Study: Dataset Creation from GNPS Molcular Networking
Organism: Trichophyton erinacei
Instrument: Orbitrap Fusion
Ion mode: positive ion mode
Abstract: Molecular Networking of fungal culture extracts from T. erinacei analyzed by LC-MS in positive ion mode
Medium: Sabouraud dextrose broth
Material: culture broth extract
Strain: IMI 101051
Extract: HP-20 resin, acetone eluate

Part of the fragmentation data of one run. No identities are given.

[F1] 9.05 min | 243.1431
| m/z | rel. int. |
|---|---|
| 197.143 | 7 |
| 207.126 | 20 |
| 215.141 | 98 |
| 225.088 | 100 |
| 225.967 | 7 |

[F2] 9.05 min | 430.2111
| m/z | rel. int. |
|---|---|
| 171.072 | 11 |
| 185.165 | 5 |
| 260.172 | 9 |
| 284.184 | 45 |
| 285.184 | 6 |
| 327.218 | 27 |
| 328.155 | 4 |
| 355.131 | 100 |
| 356.123 | 19 |
| 412.244 | 5 |

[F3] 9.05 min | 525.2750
| m/z | rel. int. |
|---|---|
| 188.112 | 6 |
| 355.189 | 5 |
| 412.234 | 10 |
| 497.285 | 100 |
| 498.272 | 21 |
| 507.251 | 21 |
| 508.238 | 7 |

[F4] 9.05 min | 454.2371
| m/z | rel. int. |
|---|---|
| 188.125 | 11 |
| 284.161 | 9 |
| 341.176 | 15 |
| 426.285 | 100 |
| 427.238 | 22 |
| 436.294 | 8 |

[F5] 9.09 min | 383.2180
| m/z | rel. int. |
|---|---|
| 183.171 | 100 |
| 184.138 | 10 |
| 211.117 | 65 |
| 212.101 | 6 |
| 268.121 | 45 |
| 269.050 | 7 |
| 270.105 | 8 |
| 286.144 | 20 |
| 308.183 | 6 |
| 311.268 | 36 |
| 312.179 | 7 |
| 355.196 | 12 |
| 365.104 | 5 |

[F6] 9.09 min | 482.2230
| m/z | rel. int. |
|---|---|
| 337.121 | 72 |
| 340.188 | 7 |
| 365.118 | 62 |
| 366.052 | 16 |
| 369.239 | 6 |
| 383.171 | 29 |
| 384.299 | 6 |
| 436.231 | 52 |
| 437.330 | 16 |
| 453.281 | 7 |
| 454.280 | 34 |
| 455.273 | 11 |
| 464.213 | 100 |
| 465.190 | 30 |

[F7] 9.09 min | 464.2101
| m/z | rel. int. |
|---|---|
| 277.308 | 9 |
| 323.269 | 16 |
| 351.141 | 36 |
| 362.058 | 8 |
| 365.163 | 10 |
| 367.112 | 8 |
| 390.073 | 10 |
| 391.187 | 24 |
| 395.219 | 23 |
| 396.110 | 8 |
| 419.262 | 36 |
| 436.207 | 100 |
| 437.266 | 21 |
| 447.200 | 16 |

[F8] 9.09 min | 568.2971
| m/z | rel. int. |
|---|---|
| 285.141 | 100 |
| 286.157 | 13 |
| 398.221 | 6 |
| 426.158 | 6 |
| 454.203 | 17 |
| 550.276 | 17 |
| 551.243 | 5 |

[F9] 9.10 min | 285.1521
| m/z | rel. int. |
|---|---|
| 115.087 | 100 |
| 116.072 | 5 |
| 171.091 | 13 |
| 172.128 | 8 |
| 268.203 | 10 |

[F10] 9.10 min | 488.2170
| m/z | rel. int. |
|---|---|
| 188.120 | 10 |
| 284.109 | 5 |
| 341.154 | 6 |
| 460.245 | 100 |
| 461.190 | 12 |
| 470.337 | 9 |

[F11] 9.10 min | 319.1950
| m/z | rel. int. |
|---|---|
| 109.065 | 7 |
| 153.099 | 8 |
| 164.143 | 13 |
| 166.088 | 15 |
| 181.154 | 14 |
| 194.121 | 100 |
| 195.126 | 14 |
| 209.091 | 19 |
| 222.081 | 11 |
| 235.139 | 42 |
| 236.175 | 6 |
| 263.170 | 11 |
| 291.198 | 30 |
| 292.132 | 8 |

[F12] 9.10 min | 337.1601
| m/z | rel. int. |
|---|---|
| 221.172 | 16 |
| 233.106 | 7 |
| 289.076 | 15 |
| 291.108 | 4 |
| 307.129 | 9 |
| 308.235 | 8 |
| 309.185 | 100 |
| 310.240 | 4 |
| 318.184 | 4 |
| 319.124 | 22 |
| 320.104 | 6 |

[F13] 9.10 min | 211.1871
| m/z | rel. int. |
|---|---|
| 69.972 | 47 |
| 86.023 | 56 |
| 127.143 | 6 |
| 138.099 | 15 |
| 155.087 | 16 |
| 166.187 | 10 |
| 167.055 | 4 |
| 183.156 | 100 |
| 184.146 | 11 |
| 194.145 | 18 |

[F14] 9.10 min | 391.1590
| m/z | rel. int. |
|---|---|
| 214.111 | 8 |
| 244.065 | 6 |
| 257.150 | 100 |
| 258.028 | 19 |
| 373.148 | 59 |
| 374.084 | 14 |

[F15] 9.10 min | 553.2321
| m/z | rel. int. |
|---|---|
| 374.103 | 32 |
| 383.138 | 20 |
| 439.165 | 25 |
| 440.282 | 36 |
| 454.288 | 15 |
| 508.202 | 21 |
| 509.176 | 19 |
| 516.195 | 18 |
| 524.233 | 15 |
| 525.346 | 99 |
| 526.282 | 29 |
| 534.226 | 39 |
| 535.251 | 100 |
| 536.174 | 56 |

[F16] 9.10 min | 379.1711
| m/z | rel. int. |
|---|---|
| 243.113 | 100 |
| 244.088 | 88 |
| 244.939 | 13 |
| 336.141 | 8 |
| 344.094 | 6 |
| 350.995 | 5 |
| 361.210 | 10 |
| 362.099 | 74 |
| 363.085 | 7 |

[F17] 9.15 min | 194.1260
| m/z | rel. int. |
|---|---|
| 81.117 | 11 |
| 105.086 | 13 |
| 137.086 | 12 |
| 138.030 | 26 |
| 148.164 | 24 |
| 149.012 | 12 |
| 151.125 | 16 |
| 151.990 | 16 |
| 165.139 | 97 |
| 166.153 | 100 |
| 167.089 | 19 |
| 175.100 | 32 |
| 176.005 | 21 |
| 177.003 | 11 |

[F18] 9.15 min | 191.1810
| m/z | rel. int. |
|---|---|
| 132.124 | 12 |
| 135.130 | 5 |
| 146.176 | 14 |
| 149.091 | 100 |
| 150.067 | 9 |
| 162.109 | 74 |
| 163.069 | 21 |
| 164.056 | 4 |
| 173.129 | 6 |
| 174.087 | 31 |

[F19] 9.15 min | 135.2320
| m/z | rel. int. |
|---|---|
| 69.093 | 7 |
| 79.994 | 16 |
| 94.103 | 8 |
| 107.055 | 20 |
| 108.093 | 100 |
| 118.025 | 12 |
| 120.028 | 20 |
| 130.121 | 9 |

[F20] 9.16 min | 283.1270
| m/z | rel. int. |
|---|---|
| 157.063 | 12 |
| 185.045 | 4 |
| 211.089 | 12 |
| 223.098 | 6 |
| 235.107 | 20 |
| 239.097 | 57 |
| 247.101 | 12 |
| 254.115 | 100 |
| 255.084 | 19 |
| 265.094 | 14 |

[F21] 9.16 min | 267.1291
| m/z | rel. int. |
|---|---|
| 169.073 | 8 |
| 195.040 | 5 |
| 207.091 | 8 |
| 211.101 | 15 |
| 211.986 | 4 |
| 221.109 | 11 |
| 223.108 | 100 |
| 224.093 | 17 |
| 249.111 | 64 |
| 250.065 | 16 |

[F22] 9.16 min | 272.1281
| m/z | rel. int. |
|---|---|
| 120.019 | 7 |
| 175.119 | 11 |
| 183.108 | 6 |
| 185.057 | 7 |
| 205.176 | 7 |
| 211.083 | 5 |
| 215.067 | 100 |
| 215.941 | 10 |
| 227.998 | 6 |
| 229.083 | 14 |
| 243.123 | 15 |
| 244.122 | 11 |
| 254.065 | 13 |
| 255.095 | 32 |

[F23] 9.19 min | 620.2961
| m/z | rel. int. |
|---|---|
| 530.070 | 14 |
| 551.143 | 13 |
| 553.111 | 38 |
| 554.248 | 17 |
| 575.273 | 22 |
| 576.167 | 16 |
| 583.187 | 33 |
| 584.284 | 21 |
| 585.308 | 26 |
| 592.165 | 13 |
| 593.167 | 19 |
| 601.220 | 87 |
| 602.201 | 100 |
| 603.266 | 37 |

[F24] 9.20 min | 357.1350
| m/z | rel. int. |
|---|---|
| 243.083 | 46 |
| 295.134 | 11 |
| 296.908 | 15 |
| 310.243 | 16 |
| 311.173 | 19 |
| 312.105 | 23 |
| 313.107 | 13 |
| 327.147 | 16 |
| 328.188 | 29 |
| 329.161 | 35 |
| 330.129 | 18 |
| 338.192 | 33 |
| 339.141 | 100 |
| 340.110 | 29 |

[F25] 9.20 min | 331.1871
| m/z | rel. int. |
|---|---|
| 110.134 | 23 |
| 176.084 | 10 |
| 178.149 | 20 |
| 194.104 | 61 |
| 216.083 | 16 |
| 218.015 | 88 |
| 220.066 | 13 |
| 275.159 | 13 |
| 285.249 | 21 |
| 287.249 | 15 |
| 303.193 | 100 |
| 312.175 | 13 |
| 313.109 | 41 |
| 314.114 | 12 |

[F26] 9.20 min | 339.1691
| m/z | rel. int. |
|---|---|
| 210.085 | 24 |
| 212.079 | 8 |
| 226.083 | 5 |
| 250.181 | 7 |
| 276.129 | 7 |
| 278.151 | 40 |
| 293.301 | 5 |
| 294.097 | 15 |
| 295.152 | 100 |
| 296.002 | 8 |
| 311.219 | 13 |
| 312.222 | 7 |
| 320.202 | 5 |
| 321.146 | 7 |

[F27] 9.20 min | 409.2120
| m/z | rel. int. |
|---|---|
| 264.173 | 7 |
| 291.188 | 12 |
| 343.197 | 22 |
| 363.165 | 5 |
| 364.158 | 4 |
| 373.154 | 56 |
| 374.156 | 7 |
| 380.179 | 5 |
| 382.147 | 7 |
| 390.179 | 7 |
| 391.207 | 100 |
| 392.152 | 16 |

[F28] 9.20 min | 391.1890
| m/z | rel. int. |
|---|---|
| 291.225 | 36 |
| 292.207 | 7 |
| 343.188 | 39 |
| 344.146 | 8 |
| 345.125 | 5 |
| 373.183 | 100 |
| 374.155 | 23 |

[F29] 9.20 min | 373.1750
| m/z | rel. int. |
|---|---|
| 228.173 | 7 |
| 343.135 | 100 |
| 344.157 | 20 |
| 345.169 | 11 |

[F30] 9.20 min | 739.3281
| m/z | rel. int. |
|---|---|
| 524.288 | 6 |
| 553.362 | 7 |
| 569.204 | 6 |
| 608.276 | 8 |
| 622.326 | 6 |
| 626.225 | 6 |
| 696.547 | 6 |
| 702.129 | 7 |
| 703.269 | 13 |
| 711.364 | 23 |
| 712.355 | 9 |
| 720.421 | 27 |
| 721.352 | 100 |
| 722.336 | 36 |

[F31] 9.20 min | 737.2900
| m/z | rel. int. |
|---|---|
| 589.160 | 12 |
| 663.647 | 16 |
| 671.249 | 17 |
| 690.169 | 14 |
| 691.176 | 14 |
| 692.010 | 19 |
| 693.142 | 19 |
| 701.177 | 51 |
| 702.283 | 33 |
| 708.154 | 13 |
| 709.220 | 14 |
| 718.242 | 50 |
| 719.338 | 100 |
| 720.199 | 87 |

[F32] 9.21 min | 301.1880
| m/z | rel. int. |
|---|---|
| 131.043 | 7 |
| 143.011 | 7 |
| 171.058 | 41 |
| 256.104 | 11 |
| 284.156 | 100 |
| 285.103 | 6 |

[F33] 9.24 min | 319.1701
| m/z | rel. int. |
|---|---|
| 109.083 | 7 |
| 164.085 | 6 |
| 166.109 | 10 |
| 167.131 | 5 |
| 181.155 | 11 |
| 194.060 | 100 |
| 195.049 | 12 |
| 209.170 | 15 |
| 222.133 | 10 |
| 223.134 | 5 |
| 235.085 | 54 |
| 236.019 | 9 |
| 263.116 | 10 |
| 291.145 | 21 |

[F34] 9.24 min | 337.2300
| m/z | rel. int. |
|---|---|
| 211.178 | 5 |
| 221.119 | 9 |
| 233.067 | 17 |
| 289.159 | 11 |
| 307.171 | 8 |
| 309.213 | 100 |
| 310.188 | 14 |
| 319.196 | 31 |

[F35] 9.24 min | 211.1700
| m/z | rel. int. |
|---|---|
| 70.003 | 79 |
| 86.097 | 32 |
| 127.122 | 6 |
| 138.151 | 13 |
| 155.101 | 12 |
| 166.078 | 24 |
| 183.167 | 100 |
| 184.069 | 8 |
| 194.171 | 37 |

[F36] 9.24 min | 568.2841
| m/z | rel. int. |
|---|---|
| 170.963 | 4 |
| 285.213 | 100 |
| 286.183 | 15 |
| 397.056 | 4 |
| 398.155 | 8 |
| 454.222 | 17 |
| 455.318 | 5 |
| 550.237 | 10 |
| 551.223 | 8 |

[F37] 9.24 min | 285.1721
| m/z | rel. int. |
|---|---|
| 115.087 | 100 |
| 116.021 | 6 |
| 171.043 | 14 |
| 172.128 | 5 |
| 268.111 | 10 |

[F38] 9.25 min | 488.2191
| m/z | rel. int. |
|---|---|
| 188.155 | 11 |
| 341.334 | 5 |
| 375.206 | 12 |
| 443.204 | 4 |
| 460.263 | 100 |
| 461.145 | 21 |
| 470.229 | 11 |

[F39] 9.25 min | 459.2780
| m/z | rel. int. |
|---|---|
| 133.119 | 44 |
| 175.098 | 10 |
| 177.155 | 100 |
| 221.167 | 39 |
| 265.123 | 40 |
| 283.203 | 9 |
| 309.191 | 30 |
| 327.227 | 21 |
| 353.189 | 29 |
| 371.200 | 63 |
| 397.229 | 11 |
| 415.277 | 70 |
| 440.175 | 13 |
| 441.215 | 28 |

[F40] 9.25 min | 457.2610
| m/z | rel. int. |
|---|---|
| 326.093 | 15 |
| 367.137 | 16 |
| 368.057 | 14 |
| 408.168 | 21 |
| 409.166 | 35 |
| 410.249 | 31 |
| 412.170 | 20 |
| 414.261 | 15 |
| 422.168 | 20 |
| 429.103 | 19 |
| 430.113 | 30 |
| 438.184 | 31 |
| 439.160 | 100 |
| 440.144 | 82 |

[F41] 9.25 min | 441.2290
| m/z | rel. int. |
|---|---|
| 133.089 | 59 |
| 177.130 | 75 |
| 221.082 | 56 |
| 265.030 | 58 |
| 309.101 | 55 |
| 310.182 | 74 |
| 344.065 | 45 |
| 353.199 | 48 |
| 394.235 | 54 |
| 395.121 | 80 |
| 413.016 | 66 |
| 422.321 | 35 |
| 423.128 | 100 |
| 423.985 | 40 |

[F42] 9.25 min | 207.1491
| m/z | rel. int. |
|---|---|
| 151.163 | 12 |
| 165.098 | 100 |
| 166.098 | 12 |
| 179.143 | 81 |
| 180.115 | 10 |

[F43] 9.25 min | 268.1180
| m/z | rel. int. |
|---|---|
| 175.023 | 15 |
| 208.100 | 12 |
| 212.070 | 20 |
| 213.120 | 10 |
| 214.105 | 21 |
| 222.116 | 13 |
| 223.089 | 25 |
| 224.098 | 100 |
| 225.143 | 18 |
| 226.198 | 17 |
| 240.091 | 22 |
| 241.139 | 30 |
| 250.078 | 84 |
| 251.003 | 24 |

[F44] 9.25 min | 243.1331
| m/z | rel. int. |
|---|---|
| 146.163 | 100 |
| 157.988 | 21 |
| 174.079 | 77 |
| 175.079 | 17 |
| 197.166 | 42 |
| 198.062 | 24 |
| 199.139 | 18 |
| 214.089 | 24 |
| 215.122 | 45 |
| 216.072 | 26 |
| 224.075 | 15 |
| 225.107 | 27 |
| 226.112 | 41 |
| 227.202 | 14 |

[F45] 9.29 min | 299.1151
| m/z | rel. int. |
|---|---|
| 198.103 | 100 |
| 199.084 | 15 |
| 212.117 | 14 |
| 227.089 | 7 |
| 238.140 | 41 |
| 239.107 | 6 |
| 242.046 | 7 |
| 253.067 | 35 |
| 254.104 | 8 |
| 255.068 | 26 |
| 256.015 | 8 |
| 281.061 | 6 |

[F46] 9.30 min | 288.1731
| m/z | rel. int. |
|---|---|
| 148.102 | 12 |
| 165.072 | 4 |
| 179.149 | 20 |
| 207.099 | 100 |
| 208.154 | 9 |
| 241.964 | 5 |
| 243.176 | 13 |
| 270.140 | 4 |

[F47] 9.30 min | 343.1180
| m/z | rel. int. |
|---|---|
| 198.103 | 32 |
| 214.115 | 19 |
| 238.098 | 12 |
| 242.071 | 100 |
| 243.033 | 15 |
| 253.144 | 37 |
| 281.107 | 56 |
| 282.116 | 11 |
| 297.092 | 24 |
| 298.114 | 10 |
| 299.115 | 76 |
| 300.091 | 12 |
| 325.106 | 43 |
| 326.069 | 11 |

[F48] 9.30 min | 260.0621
| m/z | rel. int. |
|---|---|
| 214.070 | 11 |
| 232.093 | 4 |
| 242.018 | 100 |
| 243.072 | 12 |

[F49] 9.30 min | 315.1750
| m/z | rel. int. |
|---|---|
| 149.001 | 9 |
| 179.131 | 6 |
| 216.069 | 45 |
| 218.219 | 5 |
| 219.183 | 7 |
| 231.128 | 7 |
| 242.036 | 14 |
| 247.098 | 5 |
| 270.186 | 9 |
| 287.122 | 20 |
| 288.124 | 10 |
| 297.095 | 100 |
| 298.094 | 32 |
| 299.138 | 5 |

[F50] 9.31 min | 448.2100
| m/z | rel. int. |
|---|---|
| 277.125 | 100 |
| 278.013 | 18 |
| 323.170 | 6 |
| 334.180 | 9 |
| 351.176 | 22 |
| 363.229 | 27 |
| 379.201 | 30 |
| 380.063 | 7 |
| 391.183 | 19 |
| 392.159 | 5 |
| 402.213 | 9 |
| 420.201 | 61 |
| 421.230 | 23 |
| 430.166 | 11 |

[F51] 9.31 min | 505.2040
| m/z | rel. int. |
|---|---|
| 406.210 | 8 |
| 407.241 | 9 |
| 408.169 | 25 |
| 432.244 | 11 |
| 436.204 | 23 |
| 448.264 | 6 |
| 459.205 | 7 |
| 460.199 | 14 |
| 476.221 | 6 |
| 477.258 | 100 |
| 478.192 | 19 |
| 486.132 | 17 |
| 487.211 | 49 |
| 488.230 | 13 |

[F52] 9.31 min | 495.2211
| m/z | rel. int. |
|---|---|
| 224.241 | 6 |
| 249.147 | 8 |
| 299.085 | 6 |
| 324.238 | 17 |
| 341.165 | 7 |
| 380.226 | 20 |
| 381.121 | 100 |
| 382.242 | 8 |
| 384.166 | 10 |
| 420.262 | 24 |
| 424.162 | 12 |
| 426.206 | 6 |
| 477.206 | 56 |
| 478.233 | 28 |

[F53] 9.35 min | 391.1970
| m/z | rel. int. |
|---|---|
| 343.173 | 100 |
| 344.129 | 15 |
| 373.114 | 19 |
| 374.117 | 5 |

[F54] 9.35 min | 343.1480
| m/z | rel. int. |
|---|---|
| 150.022 | 7 |
| 171.109 | 9 |
| 196.130 | 23 |
| 198.114 | 42 |
| 199.087 | 6 |
| 244.050 | 9 |
| 297.155 | 100 |
| 298.139 | 27 |

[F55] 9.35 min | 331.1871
| m/z | rel. int. |
|---|---|
| 110.118 | 43 |
| 176.135 | 11 |
| 178.122 | 27 |
| 194.153 | 100 |
| 195.166 | 13 |
| 196.165 | 19 |
| 216.137 | 9 |
| 218.108 | 33 |
| 275.146 | 14 |
| 286.170 | 30 |
| 303.175 | 64 |
| 304.185 | 13 |
| 313.179 | 37 |
| 314.142 | 14 |

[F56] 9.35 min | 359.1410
| m/z | rel. int. |
|---|---|
| 243.093 | 8 |
| 303.177 | 11 |
| 313.117 | 10 |
| 314.198 | 9 |
| 315.217 | 51 |
| 316.128 | 13 |
| 317.170 | 8 |
| 329.160 | 12 |
| 330.126 | 12 |
| 331.174 | 100 |
| 332.048 | 14 |
| 340.145 | 10 |
| 341.199 | 38 |
| 342.117 | 10 |

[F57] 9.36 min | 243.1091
| m/z | rel. int. |
|---|---|
| 172.073 | 100 |
| 173.121 | 12 |
| 198.106 | 56 |
| 199.118 | 20 |
| 200.128 | 60 |
| 201.153 | 9 |
| 216.056 | 12 |
| 226.109 | 20 |
| 227.035 | 5 |
| 239.176 | 4 |

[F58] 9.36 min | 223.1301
| m/z | rel. int. |
|---|---|
| 167.066 | 100 |
| 167.955 | 13 |
| 185.063 | 15 |
| 194.128 | 8 |
| 195.100 | 31 |
| 196.085 | 9 |
| 205.109 | 9 |
| 206.127 | 16 |
| 218.111 | 4 |
| 219.037 | 7 |

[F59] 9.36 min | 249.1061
| m/z | rel. int. |
|---|---|
| 167.036 | 21 |
| 189.116 | 10 |
| 193.103 | 32 |
| 195.093 | 18 |
| 203.182 | 39 |
| 206.096 | 31 |
| 207.100 | 48 |
| 208.052 | 12 |
| 220.125 | 21 |
| 221.146 | 100 |
| 222.164 | 15 |
| 223.089 | 12 |
| 230.105 | 11 |
| 232.108 | 11 |

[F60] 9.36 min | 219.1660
| m/z | rel. int. |
|---|---|
| 84.092 | 4 |
| 120.062 | 11 |
| 148.001 | 13 |
| 149.051 | 7 |
| 161.969 | 4 |
| 191.160 | 100 |
| 192.113 | 17 |

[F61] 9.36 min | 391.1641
| m/z | rel. int. |
|---|---|
| 214.125 | 6 |
| 243.034 | 5 |
| 244.080 | 8 |
| 257.118 | 100 |
| 258.003 | 18 |
| 299.149 | 4 |
| 355.195 | 5 |
| 373.182 | 55 |
| 374.202 | 15 |

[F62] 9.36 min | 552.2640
| m/z | rel. int. |
|---|---|
| 362.060 | 16 |
| 387.265 | 27 |
| 405.147 | 49 |
| 406.204 | 16 |
| 507.111 | 21 |
| 509.201 | 17 |
| 516.197 | 15 |
| 517.210 | 29 |
| 523.199 | 24 |
| 525.271 | 43 |
| 533.226 | 62 |
| 534.231 | 100 |
| 535.140 | 58 |
| 543.863 | 16 |

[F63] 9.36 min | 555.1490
| m/z | rel. int. |
|---|---|
| 374.039 | 31 |
| 401.052 | 18 |
| 434.149 | 18 |
| 439.169 | 18 |
| 440.111 | 29 |
| 484.068 | 21 |
| 488.099 | 22 |
| 493.164 | 17 |
| 508.185 | 30 |
| 510.207 | 21 |
| 518.130 | 23 |
| 526.175 | 39 |
| 536.169 | 100 |
| 537.225 | 74 |

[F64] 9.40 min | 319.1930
| m/z | rel. int. |
|---|---|
| 153.099 | 7 |
| 164.047 | 15 |
| 166.107 | 12 |
| 181.205 | 17 |
| 194.103 | 100 |
| 195.113 | 13 |
| 209.180 | 22 |
| 222.072 | 11 |
| 223.138 | 7 |
| 235.136 | 48 |
| 236.141 | 8 |
| 263.113 | 12 |
| 291.222 | 31 |
| 292.216 | 6 |

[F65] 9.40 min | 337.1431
| m/z | rel. int. |
|---|---|
| 221.106 | 19 |
| 233.053 | 4 |
| 289.155 | 19 |
| 307.142 | 5 |
| 309.191 | 100 |
| 309.963 | 6 |
| 319.209 | 27 |

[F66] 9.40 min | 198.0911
| m/z | rel. int. |
|---|---|
| 80.029 | 19 |
| 131.088 | 19 |
| 170.079 | 8 |
| 171.057 | 5 |
| 180.212 | 7 |
| 181.105 | 100 |
| 182.050 | 7 |
| 183.075 | 19 |

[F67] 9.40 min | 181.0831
| m/z | rel. int. |
|---|---|
| 125.122 | 23 |
| 136.058 | 6 |
| 151.003 | 8 |
| 153.041 | 100 |
| 154.031 | 29 |
| 154.939 | 18 |
| 167.151 | 5 |
| 168.083 | 19 |
| 169.024 | 21 |
| 177.197 | 8 |

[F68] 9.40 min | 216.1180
| m/z | rel. int. |
|---|---|
| 145.901 | 7 |
| 159.080 | 4 |
| 160.113 | 9 |
| 164.054 | 8 |
| 170.107 | 8 |
| 171.077 | 5 |
| 172.115 | 44 |
| 173.016 | 16 |
| 186.173 | 6 |
| 187.170 | 15 |
| 188.088 | 11 |
| 189.045 | 12 |
| 198.076 | 100 |
| 199.005 | 24 |

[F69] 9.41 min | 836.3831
| m/z | rel. int. |
|---|---|
| 286.174 | 16 |
| 341.101 | 8 |
| 399.240 | 100 |
| 400.250 | 16 |
| 438.139 | 10 |
| 456.195 | 44 |
| 457.199 | 11 |
| 551.226 | 14 |
| 666.334 | 60 |
| 667.305 | 17 |
| 703.302 | 8 |
| 721.268 | 29 |
| 722.282 | 10 |
| 723.348 | 11 |

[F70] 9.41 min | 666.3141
| m/z | rel. int. |
|---|---|
| 286.185 | 17 |
| 353.283 | 18 |
| 381.268 | 22 |
| 399.243 | 73 |
| 456.217 | 72 |
| 457.165 | 17 |
| 496.428 | 16 |
| 551.272 | 20 |
| 553.155 | 16 |
| 579.228 | 50 |
| 591.300 | 59 |
| 638.319 | 46 |
| 648.278 | 100 |
| 649.280 | 19 |

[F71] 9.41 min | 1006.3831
| m/z | rel. int. |
|---|---|
| 399.101 | 13 |
| 456.162 | 10 |
| 608.421 | 6 |
| 666.321 | 7 |
| 694.291 | 5 |
| 818.373 | 7 |
| 836.335 | 100 |
| 837.314 | 44 |
| 891.570 | 5 |
| 893.258 | 5 |
| 978.314 | 26 |
| 979.423 | 14 |
| 988.385 | 30 |
| 989.386 | 13 |

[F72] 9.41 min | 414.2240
| m/z | rel. int. |
|---|---|
| 141.160 | 5 |
| 169.056 | 9 |
| 244.157 | 86 |
| 245.133 | 11 |
| 268.045 | 6 |
| 301.135 | 8 |
| 311.181 | 17 |
| 339.168 | 100 |
| 340.143 | 11 |
| 396.173 | 6 |

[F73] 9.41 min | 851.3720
| m/z | rel. int. |
|---|---|
| 566.280 | 11 |
| 608.326 | 25 |
| 609.365 | 13 |
| 706.442 | 11 |
| 776.301 | 16 |
| 797.988 | 11 |
| 814.294 | 22 |
| 815.346 | 20 |
| 816.230 | 11 |
| 827.943 | 17 |
| 832.267 | 42 |
| 833.245 | 100 |
| 834.166 | 41 |
| 841.693 | 11 |

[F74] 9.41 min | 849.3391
| m/z | rel. int. |
|---|---|
| 383.109 | 9 |
| 568.213 | 10 |
| 690.277 | 11 |
| 736.311 | 10 |
| 796.247 | 10 |
| 805.423 | 13 |
| 806.360 | 14 |
| 813.230 | 38 |
| 814.276 | 28 |
| 825.987 | 11 |
| 826.922 | 10 |
| 831.389 | 100 |
| 832.315 | 63 |
| 833.123 | 11 |

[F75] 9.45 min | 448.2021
| m/z | rel. int. |
|---|---|
| 195.049 | 7 |
| 277.174 | 100 |
| 278.189 | 12 |
| 322.126 | 8 |
| 334.149 | 8 |
| 351.123 | 23 |
| 363.144 | 24 |
| 364.186 | 7 |
| 379.160 | 31 |
| 391.200 | 19 |
| 402.210 | 12 |
| 420.252 | 74 |
| 421.237 | 13 |
| 430.254 | 10 |

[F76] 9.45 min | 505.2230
| m/z | rel. int. |
|---|---|
| 380.188 | 9 |
| 406.099 | 6 |
| 408.172 | 26 |
| 432.171 | 15 |
| 436.187 | 33 |
| 459.307 | 7 |
| 460.158 | 14 |
| 461.252 | 5 |
| 476.296 | 6 |
| 477.247 | 100 |
| 478.257 | 24 |
| 486.204 | 11 |
| 487.189 | 50 |
| 488.115 | 12 |

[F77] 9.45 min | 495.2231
| m/z | rel. int. |
|---|---|
| 249.055 | 19 |
| 299.076 | 15 |
| 324.080 | 7 |
| 327.258 | 7 |
| 341.195 | 11 |
| 381.171 | 100 |
| 382.089 | 18 |
| 406.190 | 6 |
| 420.207 | 28 |
| 421.237 | 9 |
| 424.084 | 7 |
| 426.208 | 9 |
| 477.209 | 52 |
| 478.112 | 36 |

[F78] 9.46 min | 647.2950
| m/z | rel. int. |
|---|---|
| 209.103 | 23 |
| 293.090 | 21 |
| 321.130 | 18 |
| 379.177 | 21 |
| 392.159 | 27 |
| 439.123 | 64 |
| 493.225 | 80 |
| 494.230 | 18 |
| 536.231 | 100 |
| 537.205 | 29 |
| 576.176 | 36 |
| 602.282 | 42 |
| 629.268 | 39 |
| 630.231 | 40 |

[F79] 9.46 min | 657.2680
| m/z | rel. int. |
|---|---|
| 390.149 | 18 |
| 439.218 | 34 |
| 491.266 | 23 |
| 520.270 | 25 |
| 544.242 | 18 |
| 560.229 | 78 |
| 561.197 | 29 |
| 588.223 | 28 |
| 611.259 | 24 |
| 629.290 | 100 |
| 630.307 | 29 |
| 638.234 | 17 |
| 639.302 | 50 |
| 640.270 | 18 |

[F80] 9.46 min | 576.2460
| m/z | rel. int. |
|---|---|
| 321.135 | 9 |
| 406.112 | 7 |
| 418.093 | 10 |
| 461.244 | 10 |
| 463.187 | 12 |
| 479.204 | 33 |
| 480.159 | 12 |
| 519.207 | 7 |
| 530.285 | 8 |
| 531.184 | 10 |
| 548.265 | 40 |
| 549.208 | 13 |
| 558.241 | 100 |
| 559.216 | 34 |

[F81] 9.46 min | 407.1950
| m/z | rel. int. |
|---|---|
| 261.039 | 8 |
| 279.081 | 19 |
| 344.151 | 41 |
| 345.134 | 11 |
| 389.171 | 100 |
| 390.143 | 25 |

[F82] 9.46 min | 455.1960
| m/z | rel. int. |
|---|---|
| 388.233 | 6 |
| 389.145 | 8 |
| 407.217 | 100 |
| 408.155 | 20 |
| 419.273 | 6 |
| 436.249 | 8 |
| 437.188 | 61 |
| 438.206 | 20 |

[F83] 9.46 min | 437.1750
| m/z | rel. int. |
|---|---|
| 291.107 | 5 |
| 309.022 | 12 |
| 374.131 | 8 |
| 389.146 | 62 |
| 390.137 | 22 |
| 401.154 | 4 |
| 407.147 | 7 |
| 419.141 | 100 |
| 420.131 | 33 |

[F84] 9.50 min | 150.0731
| m/z | rel. int. |
|---|---|
| 68.039 | 9 |
| 79.971 | 6 |
| 83.023 | 33 |
| 106.143 | 100 |
| 122.108 | 85 |
| 123.051 | 4 |
| 132.126 | 58 |

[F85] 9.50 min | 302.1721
| m/z | rel. int. |
|---|---|
| 143.050 | 31 |
| 171.074 | 100 |
| 189.111 | 26 |
| 284.083 | 17 |

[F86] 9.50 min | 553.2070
| m/z | rel. int. |
|---|---|
| 391.102 | 30 |
| 422.258 | 25 |
| 439.103 | 20 |
| 440.192 | 31 |
| 454.243 | 29 |
| 507.136 | 18 |
| 516.172 | 25 |
| 517.151 | 33 |
| 524.181 | 26 |
| 525.305 | 94 |
| 526.333 | 43 |
| 534.149 | 82 |
| 535.230 | 100 |
| 536.220 | 68 |

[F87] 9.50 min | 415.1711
| m/z | rel. int. |
|---|---|
| 189.008 | 10 |
| 199.194 | 11 |
| 227.121 | 20 |
| 245.032 | 6 |
| 284.016 | 10 |
| 286.102 | 6 |
| 302.189 | 100 |
| 302.944 | 6 |
| 369.895 | 8 |
| 386.240 | 4 |
| 397.151 | 4 |
| 397.968 | 7 |

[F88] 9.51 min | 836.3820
| m/z | rel. int. |
|---|---|
| 286.288 | 20 |
| 341.119 | 10 |
| 381.069 | 11 |
| 399.154 | 100 |
| 400.120 | 23 |
| 456.082 | 44 |
| 457.059 | 9 |
| 551.175 | 8 |
| 664.202 | 12 |
| 666.377 | 54 |
| 667.179 | 13 |
| 703.245 | 13 |
| 721.305 | 28 |
| 722.332 | 10 |

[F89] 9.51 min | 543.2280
| m/z | rel. int. |
|---|---|
| 411.328 | 27 |
| 476.088 | 23 |
| 477.302 | 21 |
| 494.258 | 18 |
| 495.250 | 19 |
| 498.190 | 26 |
| 500.257 | 22 |
| 507.225 | 46 |
| 514.195 | 25 |
| 515.192 | 29 |
| 516.136 | 31 |
| 524.214 | 100 |
| 525.155 | 93 |
| 526.167 | 66 |

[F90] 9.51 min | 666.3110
| m/z | rel. int. |
|---|---|
| 268.268 | 10 |
| 381.178 | 34 |
| 399.136 | 21 |
| 421.021 | 14 |
| 456.174 | 23 |
| 478.254 | 15 |
| 497.130 | 16 |
| 591.263 | 68 |
| 592.244 | 17 |
| 620.232 | 12 |
| 638.329 | 72 |
| 639.154 | 13 |
| 648.221 | 100 |
| 649.316 | 22 |

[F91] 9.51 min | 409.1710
| m/z | rel. int. |
|---|---|
| 265.176 | 7 |
| 343.162 | 30 |
| 344.150 | 5 |
| 362.162 | 4 |
| 363.132 | 6 |
| 364.190 | 5 |
| 365.199 | 5 |
| 373.182 | 9 |
| 380.195 | 7 |
| 381.162 | 8 |
| 390.184 | 12 |
| 391.180 | 100 |
| 392.121 | 15 |
